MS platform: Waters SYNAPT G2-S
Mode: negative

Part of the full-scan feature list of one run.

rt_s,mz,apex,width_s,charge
99,179.9825,1.4e2,9,-
99,457.7833,1.3e2,7,-
100,164.8976,4.6e2,5,-
100,326.9052,3.4e2,26,-
100,173.8711,3.0e2,6,-
100,260.8654,2.9e2,10,-
100,264.8843,2.7e2,19,-
100,323.9018,2.3e2,15,-
100,295.8312,2.1e2,8,-
101,466.8269,5.6e2,6,1
101,78.9580,3.3e2,22,-
101,242.9439,3.2e2,4,-
101,335.8656,2.1e2,10,-
101,333.2096,1.7e2,8,-
101,624.7249,1.6e2,8,-
102,103.9200,7.8e2,45,-
102,420.8454,6.7e2,9,-
102,164.8948,4.1e2,17,-
102,196.9205,3.0e2,23,-
102,341.8197,2.5e2,13,-
102,104.9276,2.1e2,15,-
102,525.7464,2.0e2,10,-
103,262.8625,1.2e3,5,-
103,218.8705,7.0e2,13,-
103,388.8754,3.9e2,18,-
103,332.8655,3.7e2,16,-
103,484.7816,3.2e2,21,-
103,163.9301,2.8e2,12,-
103,597.7300,2.3e2,16,-
103,394.8958,2.2e2,12,-
103,189.9310,2.1e2,13,-
103,525.7570,1.4e2,10,-
103,456.7863,1.3e2,8,-
104,136.9837,5.5e2,14,-
104,152.9781,4.6e2,7,-
104,339.2016,3.0e2,25,-
104,321.8904,2.9e2,25,-
104,410.8041,2.7e2,14,-
104,233.1551,2.0e2,19,-
104,145.9411,1.7e2,11,-
